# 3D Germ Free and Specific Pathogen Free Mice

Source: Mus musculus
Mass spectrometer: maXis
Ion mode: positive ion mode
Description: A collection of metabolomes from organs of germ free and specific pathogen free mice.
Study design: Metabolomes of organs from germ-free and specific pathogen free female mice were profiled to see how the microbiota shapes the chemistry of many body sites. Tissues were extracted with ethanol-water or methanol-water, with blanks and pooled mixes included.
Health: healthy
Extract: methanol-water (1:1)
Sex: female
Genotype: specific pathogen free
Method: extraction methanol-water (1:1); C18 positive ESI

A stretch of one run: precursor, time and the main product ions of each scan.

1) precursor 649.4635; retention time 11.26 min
**++++, over 50%** 647.4420; 649.4607
**+++, 15 to 50%** 537.3362
**++, 4 to 15%** 137.1382; 213.1131; 213.8421; 231.0845; 286.1406; 304.1503; 322.1645; 379.2318; 475.3280; 535.3301; 538.3419

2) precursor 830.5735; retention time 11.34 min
**++++, over 50%** 830.5710
**++, 4 to 15%** 186.1281; 203.1713; 234.1929; 288.2754; 306.1761; 334.1763; 352.1819; 465.0137; 523.0272; 575.3596; 614.4524; 770.5673; 828.5535

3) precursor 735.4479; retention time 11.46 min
**++++, over 50%** 735.4507
**+++, 15 to 50%** 184.0835; 308.1446; 324.1469; 339.2572; 356.7176; 389.2769; 443.1242; 443.7856; 482.8070; 610.4279; 698.4608; 731.5309; 733.3923

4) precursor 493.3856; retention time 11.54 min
**++++, over 50%** 381.2604; 493.3858
**+++, 15 to 50%** 135.0108; 269.1378; 309.8147; 363.7882; 379.8012; 381.7989; 382.2585
**++, 4 to 15%** 130.9664; 158.9632; 181.0888; 181.9619; 264.7525

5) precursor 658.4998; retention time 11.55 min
**++++, over 50%** 656.4818; 658.5001
**+++, 15 to 50%** 433.2393; 545.3586; 546.3651
**++, 4 to 15%** 140.9115; 147.9992; 181.0193; 207.0686; 398.8302; 544.3580; 547.3729; 589.4778; 656.5894

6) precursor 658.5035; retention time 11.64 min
**++++, over 50%** 658.5052
**+++, 15 to 50%** 546.3768
**++, 4 to 15%** 434.2547; 547.3777
**+, up to 4%** 158.9966; 207.1040; 225.0777; 233.0699; 244.8532; 489.0980; 531.3778; 544.3543; 548.3818; 656.4778

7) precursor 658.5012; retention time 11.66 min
**++++, over 50%** 658.5021
**++, 4 to 15%** 179.0719; 225.0804; 226.9577; 434.2500; 546.3766; 547.3846; 548.3828
**+, up to 4%** 138.9205; 163.0038; 227.0956; 308.2675; 417.2533; 656.4879

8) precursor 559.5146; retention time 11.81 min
**++++, over 50%** 559.5107
**+++, 15 to 50%** 158.9705; 217.0456; 219.1710; 252.9709; 262.9345; 284.8195; 335.0997; 339.1583; 357.2020; 473.3925; 510.2673; 515.3178; 557.4800

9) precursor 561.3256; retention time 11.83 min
**++++, over 50%** 561.3245
**+++, 15 to 50%** 188.0258; 262.2505; 515.3210; 559.3785; 559.5127
**++, 4 to 15%** 114.0792; 182.1174; 185.9058; 281.3181; 471.3839; 513.3271; 524.4096; 559.4517

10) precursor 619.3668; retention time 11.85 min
**++++, over 50%** 619.3670
**+++, 15 to 50%** 80.9619; 124.0909; 140.0448; 151.0840; 184.8911; 282.3181; 573.3613; 577.3121
**++, 4 to 15%** 225.1770; 242.2805; 264.1774; 489.3819; 549.1594

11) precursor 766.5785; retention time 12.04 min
**++++, over 50%** 766.5775
**++, 4 to 15%** 280.1623; 425.2112; 526.8208; 572.5546; 590.4337; 705.3179; 754.8108; 762.1138

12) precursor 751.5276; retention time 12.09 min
**++++, over 50%** 751.5283
**++, 4 to 15%** 317.2194; 448.3444; 455.2356; 467.3262; 469.3394; 495.3968; 496.2991; 563.5092; 565.2802; 571.4362; 594.3225; 635.3459; 748.5148
